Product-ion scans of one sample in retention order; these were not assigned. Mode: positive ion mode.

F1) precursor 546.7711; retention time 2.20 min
86.062: 18%
130.055: 12%
143.084: 15%
143.118: 52%
147.082: 15%
155.086: 15%
171.077: 31%
171.115: 13%
172.080: 15%
223.126: 13%
244.106: 16%
244.131: 42%
261.124: 13%
284.166: 13%
301.148: 13%
339.166: 11%
375.178: 19%
396.034: 11%
410.226: 17%
414.203: 100%
414.824: 12%
415.201: 20%
438.199: 21%
438.233: 15%
445.914: 17%
451.063: 12%
452.713: 17%
455.864: 11%
461.719: 28%
462.215: 15%
468.483: 11%
509.239: 74%
510.246: 18%
516.783: 17%
545.251: 14%
546.770: 17%

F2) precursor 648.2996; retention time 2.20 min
133.064: 7%
157.028: 7%
157.100: 8%
171.076: 8%
172.082: 13%
185.094: 14%
242.116: 17%
243.121: 8%
253.041: 7%
260.126: 46%
271.035: 9%
290.151: 13%
293.016: 9%
340.121: 8%
355.169: 10%
361.181: 14%
389.187: 11%
390.156: 10%
414.210: 8%
444.721: 10%
449.400: 7%
455.076: 7%
457.199: 7%
459.151: 8%
485.844: 9%
496.752: 8%
515.699: 7%
521.075: 8%
528.471: 8%
534.411: 7%
535.204: 8%
539.582: 9%
558.746: 8%
644.832: 11%
645.281: 8%
648.302: 100%

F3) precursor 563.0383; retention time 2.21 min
86.098: 3%
139.092: 2%
156.011: 5%
189.090: 3%
214.015: 2%
271.031: 5%
292.031: 3%
293.017: 100%
294.021: 17%
295.010: 12%
295.117: 2%
296.031: 2%
311.030: 6%
312.189: 2%
389.134: 2%
408.679: 3%
409.498: 3%
423.656: 2%
425.184: 2%
428.029: 2%
448.679: 2%
471.729: 2%
484.246: 2%
495.412: 2%
501.741: 2%
523.304: 3%
543.235: 2%
561.246: 3%
561.289: 2%

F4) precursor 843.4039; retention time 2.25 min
169.095: 30%
183.086: 15%
187.115: 12%
211.109: 12%
244.132: 47%
251.109: 16%
256.126: 12%
264.068: 13%
268.129: 31%
294.022: 12%
343.103: 14%
367.174: 13%
397.188: 18%
414.197: 54%
417.963: 15%
478.224: 12%
511.261: 24%
512.258: 31%
513.257: 13%
545.240: 12%
550.968: 18%
569.239: 12%
606.292: 13%
637.497: 13%
655.301: 15%
735.825: 19%
744.313: 12%
751.339: 19%
778.352: 36%
779.367: 20%
779.409: 20%
834.898: 20%
835.382: 15%
836.430: 20%
840.462: 12%
843.405: 100%

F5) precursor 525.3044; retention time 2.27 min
86.102: 3%
127.087: 27%
128.089: 8%
143.077: 3%
155.083: 34%
169.137: 3%
171.080: 6%
172.089: 3%
172.112: 3%
183.071: 4%
197.129: 5%
208.143: 3%
215.138: 29%
231.096: 4%
233.087: 3%
254.152: 5%
270.150: 4%
272.134: 4%
272.162: 11%
284.159: 4%
311.166: 6%
318.148: 5%
325.163: 3%
359.195: 8%
360.151: 3%
387.684: 3%
391.429: 4%
425.079: 4%
439.185: 4%
440.256: 4%
440.280: 3%
468.280: 5%
491.229: 3%
523.218: 6%
523.737: 9%
525.305: 100%

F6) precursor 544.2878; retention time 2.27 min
86.062: 17%
101.074: 8%
126.096: 8%
134.059: 9%
136.062: 7%
155.085: 15%
171.081: 7%
177.104: 12%
205.101: 10%
212.123: 8%
249.085: 9%
266.183: 7%
276.142: 7%
310.085: 7%
314.020: 8%
315.165: 9%
320.999: 8%
327.085: 10%
372.224: 13%
389.096: 9%
408.477: 10%
433.084: 8%
437.153: 13%
442.732: 45%
443.232: 39%
448.218: 12%
454.150: 9%
488.765: 7%
496.272: 9%
502.152: 7%
530.287: 21%
530.782: 7%
535.271: 9%
535.772: 12%
536.275: 8%
544.289: 100%

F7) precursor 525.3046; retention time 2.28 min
81.072: 2%
86.064: 3%
127.088: 18%
143.086: 4%
143.119: 3%
155.083: 14%
157.102: 4%
171.077: 10%
189.123: 3%
215.142: 12%
225.089: 3%
226.153: 4%
236.143: 4%
242.155: 3%
254.150: 8%
255.157: 3%
270.144: 8%
272.159: 8%
273.165: 4%
286.145: 3%
359.191: 13%
381.221: 2%
396.189: 3%
410.177: 3%
430.204: 3%
440.257: 6%
445.128: 3%
456.228: 3%
476.418: 3%
487.212: 3%
507.288: 3%
514.246: 3%
522.216: 4%
523.237: 28%
523.739: 19%
525.304: 100%

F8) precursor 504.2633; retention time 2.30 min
120.082: 6%
127.089: 31%
129.103: 15%
140.074: 8%
143.083: 11%
155.084: 33%
157.099: 19%
169.102: 7%
171.078: 55%
187.110: 100%
188.109: 13%
212.098: 8%
215.138: 7%
242.119: 8%
244.131: 82%
245.133: 13%
268.126: 10%
273.106: 7%
311.169: 9%
313.188: 6%
314.195: 9%
315.131: 7%
327.164: 8%
339.164: 7%
343.212: 7%
350.908: 7%
372.121: 6%
398.202: 12%
410.242: 8%
417.226: 6%
417.693: 9%
424.222: 12%
426.225: 14%
438.204: 7%
481.245: 6%
504.266: 15%

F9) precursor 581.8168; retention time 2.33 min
127.088: 7%
155.083: 17%
171.078: 20%
171.120: 8%
172.978: 7%
183.151: 10%
187.104: 6%
226.129: 6%
259.026: 6%
268.135: 8%
275.100: 6%
287.180: 6%
297.144: 6%
331.171: 9%
351.171: 7%
367.188: 7%
411.730: 10%
412.214: 10%
413.173: 6%
418.739: 6%
425.208: 5%
470.092: 6%
470.684: 6%
496.762: 100%
497.267: 72%
497.758: 11%
498.266: 14%
499.200: 9%
500.104: 6%
502.782: 10%
503.279: 6%
556.296: 6%
579.268: 13%
579.798: 10%
580.290: 6%
581.816: 65%

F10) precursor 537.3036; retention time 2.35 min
85.029: 4%
127.087: 30%
128.092: 5%
155.081: 48%
175.027: 4%
178.117: 4%
206.131: 5%
229.157: 17%
284.130: 3%
286.174: 11%
296.991: 4%
309.155: 8%
310.162: 4%
323.962: 3%
325.119: 4%
340.153: 3%
383.230: 4%
384.236: 5%
408.198: 5%
414.205: 7%
415.205: 5%
420.176: 4%
427.318: 5%
433.727: 25%
434.226: 9%
439.191: 4%
453.724: 4%
454.488: 4%
462.350: 4%
480.290: 5%
488.675: 3%
495.505: 4%
502.161: 4%
535.236: 7%
535.782: 4%
537.305: 100%

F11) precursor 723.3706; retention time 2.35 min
127.086: 22%
143.089: 5%
155.084: 26%
171.079: 6%
199.071: 5%
229.074: 6%
231.103: 5%
251.125: 5%
268.117: 5%
302.177: 9%
305.094: 5%
310.173: 5%
325.117: 5%
325.151: 9%
339.162: 7%
383.947: 4%
395.106: 5%
399.234: 23%
400.230: 7%
416.767: 4%
422.218: 6%
423.205: 11%
474.005: 5%
535.231: 6%
550.399: 6%
569.299: 10%
570.305: 5%
581.433: 5%
605.245: 6%
638.072: 6%
652.351: 5%
666.347: 5%
680.279: 7%
705.340: 7%
720.331: 6%
723.370: 100%

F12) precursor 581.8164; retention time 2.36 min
120.086: 7%
127.089: 11%
143.118: 33%
171.079: 34%
171.114: 8%
183.078: 11%
183.152: 18%
229.153: 7%
278.157: 8%
332.003: 8%
385.836: 8%
388.188: 10%
391.096: 7%
392.109: 8%
411.730: 10%
425.212: 11%
437.378: 8%
441.689: 7%
465.721: 9%
476.723: 9%
495.372: 7%
496.761: 100%
497.263: 40%
497.771: 16%
502.777: 21%
505.748: 7%
523.918: 7%
533.091: 7%
534.571: 7%
539.814: 7%
551.848: 7%
555.276: 11%
555.325: 7%
568.955: 8%
579.797: 11%
581.811: 42%

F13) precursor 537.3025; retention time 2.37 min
86.096: 8%
120.080: 15%
127.086: 29%
136.082: 11%
144.080: 8%
147.115: 7%
155.087: 32%
156.090: 7%
172.080: 10%
177.104: 9%
227.012: 7%
246.061: 8%
252.131: 8%
253.112: 8%
318.150: 9%
325.147: 7%
335.144: 7%
351.169: 7%
358.175: 7%
372.227: 9%
376.159: 12%
383.230: 14%
410.676: 8%
418.145: 12%
433.726: 72%
434.225: 36%
434.720: 7%
446.521: 16%
462.208: 7%
463.802: 9%
466.183: 9%
468.183: 12%
480.281: 18%
535.061: 13%
535.296: 8%
537.304: 100%

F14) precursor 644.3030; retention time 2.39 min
110.991: 4%
120.081: 11%
143.085: 5%
155.084: 23%
171.052: 5%
171.083: 12%
173.093: 19%
193.049: 5%
260.016: 5%
268.127: 5%
305.136: 5%
325.151: 6%
342.139: 6%
347.204: 6%
441.025: 5%
444.230: 12%
456.232: 5%
472.219: 23%
473.227: 15%
479.369: 5%
483.327: 5%
492.355: 7%
501.173: 7%
520.143: 5%
544.440: 5%
547.475: 5%
552.301: 5%
558.339: 5%
560.145: 5%
593.976: 6%
596.424: 5%
604.747: 7%
623.744: 5%
638.335: 5%
641.617: 5%
644.310: 100%

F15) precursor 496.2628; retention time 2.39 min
83.031: 20%
84.079: 29%
119.049: 41%
127.076: 25%
129.144: 31%
147.047: 56%
155.083: 55%
157.095: 22%
182.995: 20%
187.110: 100%
206.119: 22%
213.124: 21%
225.090: 57%
237.110: 20%
244.133: 84%
253.156: 24%
255.087: 21%
265.086: 30%
277.191: 32%
313.116: 21%
323.096: 23%
368.196: 40%
373.112: 27%
417.213: 41%
418.721: 25%
419.230: 27%
424.727: 21%
447.869: 27%
448.192: 24%
448.536: 22%
471.235: 28%
480.519: 21%
488.230: 27%
493.245: 31%
493.280: 75%
494.294: 63%

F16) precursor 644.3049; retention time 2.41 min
127.087: 3%
128.089: 2%
155.083: 8%
171.077: 4%
173.096: 6%
225.145: 3%
229.140: 2%
257.127: 3%
266.185: 2%
268.133: 3%
269.134: 2%
290.153: 2%
297.107: 2%
324.110: 3%
325.155: 10%
407.207: 3%
410.093: 3%
437.040: 2%
444.160: 3%
444.215: 4%
445.233: 7%
446.242: 3%
460.729: 2%
470.683: 2%
472.220: 38%
473.188: 3%
473.222: 9%
495.748: 3%
575.727: 2%
575.935: 4%
588.266: 2%
624.766: 2%
626.315: 2%
633.954: 2%
641.361: 3%
644.305: 100%

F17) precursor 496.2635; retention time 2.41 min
100.084: 9%
112.113: 14%
129.101: 11%
129.136: 16%
147.044: 8%
153.107: 16%
155.084: 48%
157.098: 13%
161.076: 10%
171.079: 11%
187.109: 54%
204.105: 11%
206.115: 14%
227.142: 9%
244.132: 46%
245.136: 17%
251.069: 11%
252.080: 9%
263.175: 8%
265.088: 42%
266.093: 20%
268.129: 10%
277.199: 9%
313.186: 9%
339.167: 25%
343.196: 11%
351.281: 13%
382.244: 8%
418.226: 36%
418.730: 18%
438.235: 13%
439.484: 8%
447.866: 21%
467.282: 9%
493.281: 100%
494.277: 51%

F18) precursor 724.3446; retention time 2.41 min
155.083: 47%
156.089: 19%
171.079: 59%
175.059: 19%
212.103: 38%
228.088: 20%
244.140: 20%
302.171: 45%
315.130: 53%
325.000: 19%
325.152: 33%
327.160: 25%
343.206: 41%
352.167: 19%
377.109: 27%
384.880: 19%
396.191: 39%
399.227: 100%
400.221: 28%
405.151: 19%
422.200: 37%
464.080: 20%
497.660: 24%
507.703: 20%
513.271: 57%
514.269: 68%
534.737: 20%
540.253: 25%
569.293: 28%
570.297: 19%
575.775: 23%
597.261: 24%
666.342: 21%
667.349: 19%
716.309: 20%
722.806: 20%

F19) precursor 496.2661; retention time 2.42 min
120.060: 5%
127.087: 10%
142.054: 3%
143.084: 4%
147.045: 7%
155.081: 14%
155.121: 13%
157.100: 4%
171.080: 7%
187.108: 30%
229.202: 5%
242.122: 4%
244.129: 31%
245.134: 5%
251.074: 5%
252.073: 3%
265.090: 30%
266.096: 4%
339.164: 3%
343.200: 5%
368.188: 3%
373.699: 3%
408.225: 4%
409.228: 3%
409.730: 4%
418.223: 12%
418.715: 4%
419.725: 3%
422.204: 4%
448.201: 6%
449.198: 4%
464.256: 7%
465.250: 5%
488.724: 3%
493.282: 100%
494.288: 52%

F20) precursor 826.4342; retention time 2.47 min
86.060: 11%
171.078: 16%
199.110: 15%
204.066: 14%
242.116: 14%
284.126: 9%
285.163: 11%
299.135: 13%
317.150: 8%
327.163: 9%
355.152: 8%
373.208: 19%
381.174: 8%
388.122: 10%
399.225: 17%
430.228: 12%
454.228: 11%
470.274: 9%
515.261: 16%
531.082: 9%
538.091: 11%
543.282: 22%
557.753: 10%
576.835: 8%
638.325: 9%
640.259: 9%
644.137: 12%
656.222: 10%
656.328: 49%
657.334: 38%
713.328: 9%
713.362: 9%
824.413: 24%
824.896: 10%
824.930: 8%
826.431: 100%

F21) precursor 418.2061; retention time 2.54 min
102.058: 6%
123.046: 66%
135.024: 4%
143.086: 5%
143.118: 7%
148.118: 4%
156.079: 4%
160.116: 6%
165.058: 24%
166.059: 4%
194.079: 6%
201.122: 5%
203.164: 4%
216.149: 5%
236.093: 6%
236.129: 100%
237.132: 27%
253.158: 93%
254.111: 6%
254.160: 41%
269.087: 4%
276.156: 5%
276.805: 4%
299.170: 6%
304.116: 4%
330.659: 5%
330.990: 6%
331.115: 5%
334.117: 5%
336.064: 6%
341.104: 5%
358.993: 6%
372.191: 5%
399.190: 8%
416.265: 10%
418.203: 52%

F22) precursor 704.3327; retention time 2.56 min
86.063: 6%
120.080: 10%
125.858: 5%
189.088: 100%
190.091: 13%
237.141: 4%
238.119: 7%
247.057: 5%
291.142: 4%
327.148: 6%
336.153: 5%
340.167: 5%
358.944: 4%
361.147: 4%
397.725: 4%
453.250: 5%
495.253: 5%
502.250: 5%
537.286: 6%
544.731: 4%
545.213: 4%
550.252: 4%
555.830: 5%
590.304: 4%
595.569: 4%
596.789: 4%
602.183: 5%
610.210: 5%
610.287: 10%
610.792: 9%
611.286: 6%
644.011: 6%
660.294: 4%
694.845: 5%
702.760: 5%
704.337: 13%

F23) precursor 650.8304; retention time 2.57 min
127.088: 37%
155.084: 58%
171.078: 21%
183.078: 21%
183.118: 17%
229.157: 100%
230.158: 12%
236.074: 12%
268.130: 28%
269.136: 20%
286.180: 25%
325.160: 25%
339.153: 13%
359.146: 13%
366.182: 14%
368.196: 13%
399.229: 55%
400.236: 21%
413.074: 15%
493.241: 46%
496.276: 95%
497.279: 14%
500.307: 12%
519.631: 13%
550.266: 45%
553.295: 46%
572.289: 13%
627.826: 18%
633.311: 14%
634.298: 16%
641.831: 28%
642.318: 24%
642.827: 26%
647.331: 28%
648.332: 21%
650.835: 74%

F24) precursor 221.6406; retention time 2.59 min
90.978: 4%
95.049: 2%
103.056: 3%
107.050: 100%
108.051: 11%
111.090: 4%
116.075: 3%
117.000: 3%
119.050: 3%
121.066: 14%
129.139: 3%
137.098: 2%
147.044: 3%
149.061: 14%
156.014: 2%
160.043: 2%
170.064: 6%
176.983: 4%
189.079: 3%
203.110: 3%
205.933: 2%
206.078: 2%
206.119: 42%
207.126: 14%
208.054: 3%
212.049: 4%
213.986: 3%
220.081: 2%

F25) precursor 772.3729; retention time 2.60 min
127.091: 42%
169.087: 23%
171.074: 20%
173.059: 28%
222.113: 15%
226.074: 15%
229.154: 100%
239.084: 15%
240.135: 21%
257.122: 17%
268.146: 14%
270.097: 19%
343.129: 14%
349.334: 21%
370.224: 16%
398.160: 17%
399.229: 29%
408.189: 24%
422.202: 23%
434.213: 15%
441.254: 14%
485.851: 14%
496.273: 49%
497.277: 16%
505.265: 16%
536.268: 16%
550.329: 19%
553.293: 25%
557.354: 18%
568.229: 21%
629.227: 17%
637.745: 15%
736.332: 20%
757.321: 18%
763.876: 27%
769.061: 20%

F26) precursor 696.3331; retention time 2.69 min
120.062: 2%
120.083: 12%
127.087: 3%
155.079: 2%
171.078: 5%
173.065: 3%
173.094: 100%
174.096: 11%
228.102: 3%
268.133: 3%
320.159: 6%
325.155: 2%
387.209: 2%
444.219: 2%
523.259: 3%
587.286: 6%
588.289: 3%
596.297: 6%
596.802: 3%
610.290: 8%
610.802: 7%
644.305: 3%
658.820: 2%
659.326: 2%
693.316: 3%
693.837: 5%
696.341: 12%

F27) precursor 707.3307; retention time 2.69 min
126.058: 9%
127.086: 17%
143.083: 9%
147.047: 10%
155.081: 13%
173.094: 42%
208.054: 7%
224.119: 9%
260.123: 12%
267.825: 9%
297.156: 17%
320.686: 8%
357.101: 8%
381.173: 10%
407.206: 9%
437.151: 9%
443.494: 7%
485.090: 8%
492.433: 7%
494.109: 7%
508.154: 8%
536.528: 7%
538.757: 8%
557.699: 8%
559.149: 8%
577.260: 9%
582.031: 8%
593.119: 10%
620.318: 9%
644.009: 11%
661.800: 8%
682.312: 8%
696.365: 11%
704.651: 10%
704.840: 10%
707.326: 100%

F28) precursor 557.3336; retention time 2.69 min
127.086: 15%
143.117: 25%
155.084: 31%
171.080: 13%
171.113: 24%
187.111: 17%
209.084: 16%
211.104: 11%
225.985: 11%
229.158: 81%
230.159: 22%
241.184: 13%
256.137: 19%
257.099: 16%
284.101: 17%
286.186: 13%
287.183: 18%
301.066: 11%
309.086: 13%
351.022: 17%
369.212: 13%
374.969: 13%
387.221: 19%
426.230: 17%
473.191: 13%
477.864: 15%
484.539: 14%
501.931: 12%
504.244: 11%
507.138: 13%
511.259: 16%
528.666: 13%
536.358: 11%
554.306: 28%
555.257: 22%
557.328: 100%

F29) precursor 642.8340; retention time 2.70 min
117.071: 11%
127.090: 18%
140.067: 14%
155.079: 18%
165.072: 12%
181.059: 12%
183.152: 12%
228.923: 10%
229.159: 100%
241.044: 12%
255.143: 10%
317.188: 12%
345.087: 10%
383.240: 45%
392.143: 13%
396.171: 12%
430.963: 13%
462.715: 12%
480.297: 30%
490.949: 13%
493.234: 17%
510.681: 13%
514.763: 14%
517.127: 12%
526.304: 11%
529.258: 16%
537.315: 17%
538.274: 14%
538.315: 16%
548.553: 11%
550.257: 20%
569.672: 11%
633.829: 21%
635.357: 13%
641.296: 12%
642.838: 53%

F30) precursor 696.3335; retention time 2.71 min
86.064: 4%
120.082: 15%
127.086: 3%
155.080: 4%
171.077: 5%
173.094: 100%
174.094: 6%
181.101: 4%
187.112: 3%
208.116: 4%
228.111: 4%
248.105: 3%
256.124: 3%
268.127: 6%
325.153: 5%
459.250: 3%
466.425: 4%
505.239: 5%
523.240: 6%
535.241: 3%
536.754: 3%
537.252: 5%
546.099: 3%
550.259: 3%
562.253: 3%
574.573: 3%
587.301: 3%
588.260: 3%
610.299: 12%
610.787: 10%
611.291: 4%
628.780: 3%
633.300: 3%
669.345: 3%
692.364: 3%
696.328: 10%

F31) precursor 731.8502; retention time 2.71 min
120.083: 7%
172.106: 5%
173.094: 100%
174.088: 6%
175.094: 5%
183.078: 6%
196.122: 6%
198.090: 5%
228.143: 8%
238.127: 5%
285.158: 8%
286.143: 5%
301.119: 5%
323.101: 5%
325.154: 5%
329.866: 6%
374.231: 6%
396.186: 5%
399.200: 5%
421.994: 6%
480.232: 5%
503.195: 7%
514.717: 5%
587.285: 7%
602.303: 5%
631.801: 7%
632.319: 5%
641.203: 5%
645.745: 6%
645.817: 16%
647.244: 7%
651.326: 7%
705.361: 6%
722.872: 5%
730.309: 8%
731.858: 10%

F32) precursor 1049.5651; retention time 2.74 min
153.107: 9%
155.081: 36%
240.184: 11%
297.198: 10%
311.178: 11%
357.140: 9%
357.189: 20%
384.222: 10%
392.218: 9%
412.221: 11%
425.253: 9%
454.228: 39%
455.180: 13%
455.243: 15%
476.071: 13%
511.250: 33%
512.331: 11%
520.224: 10%
532.238: 10%
536.401: 9%
592.343: 9%
700.163: 9%
721.410: 12%
724.214: 12%
752.069: 9%
766.363: 10%
778.418: 17%
778.739: 10%
808.449: 14%
835.892: 9%
851.579: 11%
879.450: 19%
965.705: 10%
1038.410: 13%
1046.501: 14%
1049.570: 100%

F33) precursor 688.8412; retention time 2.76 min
117.065: 9%
120.081: 17%
127.089: 30%
145.078: 10%
159.095: 11%
173.093: 100%
174.100: 21%
187.108: 11%
197.129: 9%
226.113: 11%
245.103: 11%
268.219: 9%
272.098: 11%
273.162: 10%
299.168: 13%
312.148: 12%
356.058: 13%
370.170: 19%
378.009: 10%
385.139: 10%
386.108: 11%
406.920: 11%
460.216: 13%
494.685: 13%
504.435: 12%
506.456: 10%
528.756: 15%
529.898: 10%
533.666: 12%
565.304: 10%
582.756: 12%
599.005: 10%
602.767: 9%
603.291: 17%
686.649: 15%
688.850: 16%

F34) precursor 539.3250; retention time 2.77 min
114.976: 4%
117.082: 4%
118.090: 11%
140.068: 18%
142.052: 5%
147.045: 38%
155.092: 5%
158.135: 5%
171.150: 29%
189.024: 4%
206.117: 39%
207.130: 7%
212.106: 4%
224.093: 4%
229.081: 4%
263.242: 4%
277.190: 19%
280.141: 4%
311.127: 4%
357.254: 4%
375.282: 9%
391.147: 4%
393.289: 20%
394.296: 9%
395.264: 4%
401.025: 4%
421.068: 5%
429.706: 5%
441.258: 4%
447.058: 4%
478.681: 4%
490.126: 4%
511.180: 5%
521.262: 4%
537.680: 5%
539.327: 100%

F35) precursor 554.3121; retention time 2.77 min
86.062: 10%
86.098: 8%
118.086: 10%
140.070: 9%
143.081: 8%
143.121: 7%
166.063: 6%
171.080: 20%
177.060: 8%
183.155: 8%
186.087: 6%
191.154: 6%
197.082: 6%
229.156: 17%
276.089: 6%
286.981: 7%
288.196: 6%
320.153: 9%
383.234: 10%
399.015: 7%
404.350: 5%
408.410: 5%
480.726: 5%
497.761: 12%
498.282: 7%
500.654: 8%
518.256: 7%
521.863: 6%
541.247: 9%
546.603: 7%
549.114: 6%
551.258: 8%
552.200: 6%
552.619: 7%
552.744: 7%
554.315: 100%

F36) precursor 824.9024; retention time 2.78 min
120.084: 20%
171.077: 15%
242.115: 11%
290.155: 13%
325.136: 11%
337.160: 11%
350.204: 13%
359.195: 100%
360.205: 23%
382.224: 10%
387.205: 22%
394.161: 13%
408.199: 10%
409.194: 12%
424.966: 11%
427.142: 11%
454.942: 11%
481.256: 14%
505.238: 14%
558.797: 10%
592.804: 13%
623.246: 10%
633.296: 12%
642.345: 11%
645.825: 11%
651.299: 11%
652.527: 12%
676.335: 15%
720.779: 10%
730.845: 13%
742.118: 15%
749.361: 12%
767.359: 15%
774.395: 10%
775.381: 16%
824.898: 62%

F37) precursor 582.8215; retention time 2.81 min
86.062: 20%
143.084: 13%
143.118: 18%
144.082: 11%
171.080: 12%
171.114: 19%
193.047: 10%
229.162: 15%
258.125: 14%
270.126: 11%
298.123: 10%
338.037: 12%
347.149: 10%
383.223: 15%
401.108: 10%
415.206: 12%
449.161: 14%
460.097: 14%
469.818: 14%
480.224: 11%
491.081: 12%
491.716: 10%
494.828: 14%
496.048: 12%
497.770: 100%
498.273: 28%
498.705: 10%
499.984: 10%
511.270: 10%
517.550: 15%
520.960: 11%
523.043: 10%
534.720: 12%
580.294: 17%
580.346: 10%
582.819: 29%

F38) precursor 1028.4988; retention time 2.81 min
127.086: 18%
171.077: 18%
177.053: 17%
215.138: 39%
230.121: 18%
252.148: 20%
255.069: 16%
255.306: 15%
268.129: 31%
272.157: 19%
354.769: 17%
393.214: 16%
396.170: 24%
412.213: 18%
442.150: 16%
491.507: 17%
570.317: 16%
585.218: 16%
620.757: 15%
630.930: 17%
633.622: 19%
660.241: 24%
687.312: 58%
688.302: 30%
787.553: 16%
871.442: 22%
878.733: 17%
889.392: 16%
890.201: 19%
892.426: 35%
920.908: 18%
921.478: 27%
947.376: 16%
953.545: 17%
955.578: 16%
1028.503: 100%

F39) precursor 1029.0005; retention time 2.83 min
115.056: 7%
130.898: 8%
147.118: 7%
151.002: 8%
155.083: 14%
171.080: 11%
196.146: 7%
198.090: 8%
215.140: 18%
229.133: 14%
242.155: 12%
268.127: 8%
272.161: 21%
292.141: 8%
294.053: 8%
325.150: 9%
352.160: 8%
375.173: 9%
396.190: 8%
444.225: 9%
453.210: 9%
483.279: 7%
522.149: 9%
538.290: 8%
580.286: 7%
624.111: 7%
625.247: 7%
667.321: 9%
669.294: 12%
687.294: 17%
688.309: 9%
721.516: 7%
913.420: 11%
922.458: 7%
947.980: 9%
1029.000: 100%

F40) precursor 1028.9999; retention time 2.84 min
127.089: 7%
155.085: 10%
162.027: 7%
171.079: 16%
185.087: 7%
215.141: 18%
242.155: 12%
250.120: 8%
255.115: 7%
268.131: 14%
272.168: 10%
273.120: 10%
290.144: 8%
325.142: 9%
345.057: 8%
403.194: 11%
415.203: 12%
469.173: 8%
473.224: 9%
483.235: 10%
640.028: 7%
687.304: 22%
688.299: 12%
697.330: 9%
711.372: 7%
760.788: 7%
766.022: 7%
786.141: 8%
812.408: 8%
836.362: 8%
892.446: 27%
906.241: 8%
947.478: 9%
1026.476: 12%
1027.042: 8%
1029.002: 100%

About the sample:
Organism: Homo sapiens
Instrument: impact
Sample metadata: time: day 2; extract: ethanol-water (9:1); clinical group: healthy; material: feces; method: C18 reverse phase, ESI positive, Maxis Impact HD
Dataset: Malawi Legume Study
Accession: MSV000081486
